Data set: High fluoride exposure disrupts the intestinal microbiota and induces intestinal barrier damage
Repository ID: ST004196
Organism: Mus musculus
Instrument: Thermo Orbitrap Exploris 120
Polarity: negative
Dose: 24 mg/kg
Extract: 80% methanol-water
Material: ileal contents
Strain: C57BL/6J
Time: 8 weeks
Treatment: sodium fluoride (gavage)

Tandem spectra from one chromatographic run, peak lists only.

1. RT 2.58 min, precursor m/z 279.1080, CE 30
59.0137 (825)
71.0139 (325)
89.0243 (999)
99.0452 (381)
101.0242 (345)
103.0078 (130)
107.0503 (159)
117.0555 (265)
119.0349 (450)
146.8842 (163)
232.9951 (230)

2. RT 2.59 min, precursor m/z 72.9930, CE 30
44.9981 (172)
72.9930 (999)

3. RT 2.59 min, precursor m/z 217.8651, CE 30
88.0404 (281)
127.8700 (999)
146.0819 (201)
187.1081 (145)

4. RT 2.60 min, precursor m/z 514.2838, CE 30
56.6224 (31)
56.7487 (23)
57.1434 (58)
73.1990 (24)
83.3175 (26)
101.7521 (24)
129.2700 (24)
514.2827 (999)

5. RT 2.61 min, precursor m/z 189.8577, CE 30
61.9882 (105)
102.9485 (124)
143.8648 (999)
146.9382 (48)
161.8755 (257)
189.8577 (165)

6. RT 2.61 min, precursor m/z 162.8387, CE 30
44.9981 (9)
59.0135 (14)
74.0330 (5)
91.0551 (13)
119.0495 (5)
162.8388 (999)

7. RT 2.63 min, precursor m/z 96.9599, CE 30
59.9951 (7)
69.1012 (8)
78.9590 (121)
95.1219 (7)
96.9600 (999)

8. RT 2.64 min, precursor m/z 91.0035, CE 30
44.9981 (999)

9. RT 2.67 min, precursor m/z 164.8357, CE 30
115.9738 (14)
147.0448 (101)
164.8358 (999)

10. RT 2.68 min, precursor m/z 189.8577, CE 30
61.9882 (103)
102.9486 (133)
143.8648 (999)
146.9383 (53)
161.8755 (300)
189.8577 (174)

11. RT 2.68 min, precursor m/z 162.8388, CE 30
44.9982 (6)
59.0138 (10)
91.0553 (13)
119.0497 (10)
160.0399 (12)
162.8388 (999)

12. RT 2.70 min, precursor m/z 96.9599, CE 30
78.9590 (138)
96.9600 (999)

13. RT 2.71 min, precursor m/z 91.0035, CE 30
44.9981 (999)

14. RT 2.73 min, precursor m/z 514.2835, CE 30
57.1435 (52)
65.9917 (25)
66.7051 (20)
75.1660 (20)
83.2809 (22)
91.8326 (24)
156.6809 (22)
250.9692 (23)
514.2828 (999)

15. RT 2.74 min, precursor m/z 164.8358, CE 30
136.9324 (17)
147.0454 (110)
164.8358 (999)

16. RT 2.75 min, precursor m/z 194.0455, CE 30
44.9982 (69)
74.0247 (163)
93.0345 (445)
100.0038 (999)
122.9176 (47)
150.0562 (156)
158.8463 (284)
194.0456 (138)

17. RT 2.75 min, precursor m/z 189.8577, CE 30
61.9882 (101)
102.9486 (127)
127.0764 (39)
143.8648 (999)
146.9385 (44)
161.8755 (302)
189.8577 (157)

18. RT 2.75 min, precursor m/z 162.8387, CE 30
59.0138 (13)
79.9569 (10)
91.0552 (12)
119.0502 (8)
160.0410 (7)
162.8387 (999)

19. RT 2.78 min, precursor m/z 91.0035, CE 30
44.9981 (999)

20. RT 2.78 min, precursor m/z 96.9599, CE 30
78.9590 (144)
96.9600 (999)

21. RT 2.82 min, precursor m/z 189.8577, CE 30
61.9882 (101)
102.9485 (138)
127.0761 (22)
143.8648 (999)
146.9382 (55)
161.8754 (373)
189.8577 (184)

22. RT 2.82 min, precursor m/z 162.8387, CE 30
44.9982 (6)
59.0135 (9)
74.0328 (6)
79.9573 (11)
91.0553 (13)
162.8388 (999)

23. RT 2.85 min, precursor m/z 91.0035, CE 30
44.9981 (999)

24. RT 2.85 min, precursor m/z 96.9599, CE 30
67.0727 (13)
78.9589 (140)
96.9601 (999)

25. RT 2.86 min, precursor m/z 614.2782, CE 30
64.9199 (39)
110.0247 (34)
187.0725 (71)
244.0946 (22)
356.1934 (63)
370.1718 (28)
414.1616 (49)
584.2672 (999)
584.3876 (32)
585.2680 (49)
596.2626 (39)
614.2803 (151)

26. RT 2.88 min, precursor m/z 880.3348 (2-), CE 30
179.0562 (134)
305.0873 (46)
323.0982 (132)
521.2364 (76)
538.2621 (999)
539.2654 (193)
545.1757 (50)
582.2864 (163)
869.2765 (139)
870.2820 (45)
910.3069 (68)
1012.3333 (59)
1072.3596 (256)
1073.3578 (87)

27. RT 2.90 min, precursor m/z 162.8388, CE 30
59.0137 (9)
73.0295 (6)
79.9573 (14)
91.0551 (13)
119.0501 (8)
134.0609 (7)
162.8387 (999)

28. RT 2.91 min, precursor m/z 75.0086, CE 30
72.9930 (14)
75.0086 (999)

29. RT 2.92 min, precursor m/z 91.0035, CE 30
44.9981 (999)

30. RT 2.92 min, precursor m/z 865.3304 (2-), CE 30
161.0457 (116)
383.1207 (86)
467.1405 (68)
485.1506 (68)
521.2343 (66)
538.2618 (999)
539.2650 (248)
582.2850 (133)
707.2215 (81)
839.2661 (108)
840.2636 (48)
850.2796 (38)
910.2926 (112)
1042.3445 (49)

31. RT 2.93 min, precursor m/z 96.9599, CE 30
69.9721 (15)
78.9590 (131)
96.9600 (999)

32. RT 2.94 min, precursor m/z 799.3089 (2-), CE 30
161.0456 (122)
179.0562 (54)
383.1195 (46)
467.1423 (38)
485.1492 (46)
521.2368 (65)
538.2621 (999)
539.2651 (209)
582.2902 (143)
707.2188 (112)
748.2481 (82)
850.2796 (62)
910.3002 (257)
911.3141 (68)

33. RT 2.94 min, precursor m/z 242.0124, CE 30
61.9886 (38)
79.9575 (89)
89.9878 (25)
125.8734 (23)
160.0403 (212)
162.0560 (598)
200.8359 (22)
242.0139 (999)

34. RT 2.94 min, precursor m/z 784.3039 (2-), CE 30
179.0561 (128)
323.0976 (117)
421.1724 (37)
521.2366 (79)
522.2408 (34)
538.2617 (999)
539.2656 (189)
545.1685 (148)
582.2895 (90)
677.2148 (90)
688.2291 (47)
748.2496 (155)
749.2562 (36)
861.3838 (41)

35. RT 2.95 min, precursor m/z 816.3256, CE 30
184.0727 (126)
185.0568 (80)
250.0833 (88)
267.1113 (23)
320.1360 (104)
338.1464 (999)
338.1993 (33)
339.1497 (29)
382.1720 (31)
407.2785 (23)
436.1452 (39)
480.1728 (39)

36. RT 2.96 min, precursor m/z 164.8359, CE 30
44.9332 (14)
73.9169 (14)
90.0034 (15)
121.0296 (31)
147.0451 (80)
164.8359 (999)

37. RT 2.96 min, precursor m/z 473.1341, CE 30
80.9652 (189)
88.0403 (516)
157.0622 (193)
198.9610 (161)
214.0825 (400)
258.0844 (326)
258.1125 (312)
302.1134 (999)
333.0130 (158)
347.1360 (307)
375.1664 (183)
391.1611 (597)
473.1345 (673)

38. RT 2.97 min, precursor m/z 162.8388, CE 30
59.0137 (10)
73.0294 (6)
79.9572 (11)
91.0553 (16)
119.0500 (8)
162.8386 (999)

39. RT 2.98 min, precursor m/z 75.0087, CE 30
72.9930 (15)
75.0086 (999)

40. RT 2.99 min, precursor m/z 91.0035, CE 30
44.9981 (999)

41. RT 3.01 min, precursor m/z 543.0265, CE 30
79.9576 (25)
299.0014 (132)
300.9720 (21)
301.0169 (999)
302.0208 (21)
343.0270 (33)
380.9739 (27)
461.0530 (91)
543.0271 (193)

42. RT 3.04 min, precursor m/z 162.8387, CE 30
44.9982 (8)
59.0137 (15)
73.0295 (11)
79.9572 (21)
91.0552 (25)
119.0500 (13)
162.8387 (999)

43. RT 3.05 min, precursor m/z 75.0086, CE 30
72.9930 (13)
75.0086 (999)

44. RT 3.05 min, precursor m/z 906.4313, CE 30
557.2792 (101)
713.3371 (671)
731.3444 (242)
756.3801 (253)
774.3894 (122)
775.3735 (213)
788.3680 (891)
818.3793 (678)
819.3901 (116)
832.3961 (362)
844.3906 (115)
862.4052 (999)
863.4090 (122)
906.4341 (395)

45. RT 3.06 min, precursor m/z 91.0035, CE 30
44.9981 (999)

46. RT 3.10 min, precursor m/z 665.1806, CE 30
203.0822 (46)
259.0168 (31)
284.0121 (26)
330.0174 (165)
332.0330 (24)
348.0277 (29)
461.0904 (999)
462.0933 (62)

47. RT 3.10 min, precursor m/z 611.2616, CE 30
159.0933 (34)
185.8808 (24)
203.0822 (999)
204.0869 (42)
246.8166 (22)
407.2775 (77)

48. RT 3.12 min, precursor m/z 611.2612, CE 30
203.0825 (999)
204.0855 (382)
323.1331 (423)
362.3624 (102)
363.6651 (98)
400.9806 (113)
407.2790 (228)
408.2818 (138)
471.9770 (105)
533.1949 (108)
568.2665 (111)

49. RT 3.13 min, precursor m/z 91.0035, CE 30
44.9981 (999)

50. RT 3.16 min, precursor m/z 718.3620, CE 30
131.0462 (66)
175.0724 (64)
211.0356 (622)
242.1872 (323)
255.0610 (138)
311.0998 (209)
454.2301 (475)
471.2584 (129)
498.2559 (297)
554.2933 (999)
555.2941 (87)
598.3187 (748)
674.3350 (160)
718.3622 (410)

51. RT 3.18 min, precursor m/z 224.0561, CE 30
74.0248 (54)
100.0038 (999)
108.0219 (55)
123.0450 (496)
136.0409 (39)
164.0352 (62)
165.0424 (224)
180.0298 (32)
180.0661 (278)
224.0561 (201)

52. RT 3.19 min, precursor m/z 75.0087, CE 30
72.9930 (13)
75.0086 (999)

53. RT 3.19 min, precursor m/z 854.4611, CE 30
115.0034 (181)
132.0299 (267)
664.4138 (527)
665.4043 (145)
676.4123 (83)
677.3994 (112)
694.4239 (239)
695.4086 (999)
696.4089 (79)
736.4351 (76)
739.4342 (501)
766.4452 (318)
810.4355 (521)
854.4602 (829)

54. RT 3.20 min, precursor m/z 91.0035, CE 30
44.9981 (999)

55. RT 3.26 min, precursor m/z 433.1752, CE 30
205.0647 (52)
271.0603 (45)
285.0764 (340)
297.0757 (36)
299.0991 (71)
313.0711 (999)
314.0746 (40)
315.0865 (183)
342.1540 (251)
343.0813 (549)
355.0803 (49)
369.1770 (286)
418.1522 (132)
433.1743 (191)

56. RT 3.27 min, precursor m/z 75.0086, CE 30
72.9930 (14)
75.0086 (999)

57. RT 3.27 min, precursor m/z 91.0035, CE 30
44.9981 (999)

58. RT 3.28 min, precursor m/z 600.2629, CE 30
227.1395 (87)
341.1801 (53)
410.2059 (41)
428.2137 (187)
478.1934 (699)
490.1933 (691)
491.1950 (43)
508.2040 (999)
509.2066 (64)
552.2429 (167)
564.2427 (64)
582.2514 (599)
583.2568 (42)
600.2610 (152)

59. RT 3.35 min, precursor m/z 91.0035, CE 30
44.9981 (999)

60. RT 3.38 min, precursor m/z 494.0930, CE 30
61.9883 (999)
206.0458 (20)

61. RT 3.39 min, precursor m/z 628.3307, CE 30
172.1096 (21)
227.1393 (26)
353.1808 (32)
554.2935 (329)
555.2960 (24)
566.2936 (132)
584.3036 (999)
585.3051 (65)
628.3362 (58)

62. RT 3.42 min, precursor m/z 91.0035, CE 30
44.9981 (999)

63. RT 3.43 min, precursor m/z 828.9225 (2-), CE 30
486.2340 (173)
675.8626 (118)
676.3615 (57)
748.3724 (74)
748.8788 (59)
792.9056 (145)
793.4045 (151)
805.4050 (143)
805.9020 (123)
813.9162 (999)
814.4172 (832)
814.9163 (121)
821.4525 (149)
828.9198 (270)

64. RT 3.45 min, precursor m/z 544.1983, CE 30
80.9651 (999)
122.9849 (105)
152.9960 (30)
223.1333 (164)
359.1252 (63)
361.1342 (21)
391.1515 (91)
403.1516 (26)
473.1207 (33)
485.1238 (223)

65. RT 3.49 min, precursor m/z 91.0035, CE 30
44.9981 (999)

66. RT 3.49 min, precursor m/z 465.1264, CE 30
64.9524 (999)
79.9573 (33)
80.9653 (50)
85.0407 (46)
139.0870 (225)
171.0597 (111)
201.0667 (72)
215.0824 (241)
243.1138 (84)
269.1287 (282)
353.1606 (47)
355.1757 (366)
387.1464 (187)
421.1433 (37)

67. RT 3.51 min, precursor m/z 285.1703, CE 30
175.1493 (10)
285.1700 (999)

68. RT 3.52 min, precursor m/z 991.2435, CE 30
143.0459 (37)
160.0070 (34)
239.0667 (22)
296.0881 (130)
314.0985 (145)
330.0757 (55)
348.0855 (999)
349.0886 (23)

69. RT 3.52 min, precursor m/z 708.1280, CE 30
80.9650 (40)
212.0017 (999)
213.0049 (25)
348.0859 (25)

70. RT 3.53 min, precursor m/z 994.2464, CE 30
143.0462 (80)
160.0071 (50)
239.0679 (39)
296.0884 (208)
297.0912 (98)
314.0985 (220)
315.1019 (91)
316.1031 (50)
330.0760 (51)
332.0746 (36)
348.0861 (999)
349.0890 (555)
350.0847 (638)
351.0872 (186)

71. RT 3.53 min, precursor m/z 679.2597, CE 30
122.0615 (22)
229.0974 (29)
230.1186 (42)
245.0921 (25)
269.0453 (21)
273.1239 (411)
275.1031 (27)
317.1135 (577)
317.1608 (21)
318.1175 (30)
334.1139 (24)
335.1240 (999)
336.1282 (40)

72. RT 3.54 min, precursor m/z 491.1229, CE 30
113.0245 (26)
128.0353 (44)
143.0458 (81)
176.0179 (34)
177.0202 (22)
178.0131 (25)
283.0591 (22)
284.0324 (100)
285.0396 (999)
296.0890 (57)
297.0909 (24)
314.0991 (39)
327.0521 (20)
447.0923 (550)

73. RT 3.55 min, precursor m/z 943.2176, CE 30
143.0459 (44)
160.0068 (31)
227.0673 (21)
239.0668 (23)
296.0880 (139)
314.0988 (144)
330.0757 (59)
348.0859 (999)
349.0884 (30)

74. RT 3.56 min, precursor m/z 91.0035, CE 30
44.9981 (999)

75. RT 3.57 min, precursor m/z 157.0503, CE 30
113.0605 (999)
157.0504 (231)

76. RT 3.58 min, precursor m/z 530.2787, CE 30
58.9209 (41)
114.0558 (6)
170.0567 (6)
495.1893 (5)
530.2770 (999)

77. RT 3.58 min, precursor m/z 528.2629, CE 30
327.1347 (6)
528.2624 (999)

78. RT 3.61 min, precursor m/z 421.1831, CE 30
80.9651 (23)
128.0352 (34)
228.1115 (21)
255.0867 (33)
269.1496 (38)
311.1969 (86)
312.2050 (47)
315.1367 (38)
315.1743 (118)
343.1689 (20)
357.1841 (999)
379.1725 (30)
406.1578 (94)
421.1798 (299)

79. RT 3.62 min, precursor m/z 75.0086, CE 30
72.9930 (11)
75.0086 (999)

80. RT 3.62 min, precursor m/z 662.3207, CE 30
73.5926 (43)
152.9954 (14)
171.0063 (10)
662.3196 (999)

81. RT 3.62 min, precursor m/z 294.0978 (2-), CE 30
79.9574 (53)
80.9651 (29)
85.0294 (86)
96.9597 (24)
100.0400 (98)
101.0244 (57)
129.0191 (999)
147.0449 (32)
164.0713 (827)
232.0970 (56)
276.0871 (382)
276.1242 (22)
294.0990 (222)
492.2427 (25)

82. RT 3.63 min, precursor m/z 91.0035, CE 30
44.9981 (999)

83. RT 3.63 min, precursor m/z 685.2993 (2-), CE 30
494.2434 (120)
560.2647 (763)
560.7669 (292)
632.2830 (129)
641.2913 (502)
641.7927 (280)
989.4956 (246)
990.4901 (122)
1103.5303 (128)
1121.5356 (200)
1122.5387 (102)
1265.5785 (206)
1325.5981 (999)
1326.5985 (626)

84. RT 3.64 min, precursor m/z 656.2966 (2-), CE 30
161.0453 (123)
221.0665 (52)
552.2670 (290)
552.7683 (151)
633.2930 (347)
633.7947 (205)
973.4994 (142)
974.5023 (66)
1087.5314 (87)
1088.5334 (46)
1105.5403 (999)
1106.5431 (515)
1267.5946 (135)
1268.5958 (79)

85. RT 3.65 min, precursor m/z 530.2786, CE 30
58.9208 (42)
530.2769 (999)

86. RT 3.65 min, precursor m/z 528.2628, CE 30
114.0559 (21)
260.1404 (16)
369.2279 (6)
528.2625 (999)

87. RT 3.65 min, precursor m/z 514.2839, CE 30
57.1437 (42)
514.2834 (999)

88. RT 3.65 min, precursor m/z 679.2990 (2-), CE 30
161.0452 (161)
273.1242 (110)
317.1141 (178)
335.1244 (576)
552.2671 (500)
552.7688 (233)
633.2930 (956)
633.7947 (618)
634.2960 (102)
973.4994 (112)
1105.5421 (999)
1106.5417 (552)
1267.5999 (167)
1268.5950 (145)

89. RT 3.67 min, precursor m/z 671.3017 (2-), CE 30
161.0452 (153)
544.2698 (357)
544.7719 (188)
625.2957 (900)
625.7975 (606)
626.2972 (69)
648.3026 (40)
957.5027 (92)
1071.5386 (72)
1089.5464 (999)
1090.5472 (479)
1091.5374 (46)
1251.6013 (184)
1252.5973 (116)

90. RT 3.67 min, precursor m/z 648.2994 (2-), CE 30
161.0451 (118)
544.2689 (264)
544.7714 (155)
625.2954 (336)
625.7967 (208)
648.3057 (113)
957.5049 (130)
958.5052 (57)
1071.5364 (85)
1072.5463 (49)
1089.5459 (999)
1090.5477 (493)
1251.6002 (162)
1252.5948 (93)

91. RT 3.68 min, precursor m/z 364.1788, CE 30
79.9573 (6)
80.9651 (11)
134.0219 (5)
277.0768 (6)
285.0398 (158)
285.1235 (15)
364.1792 (999)
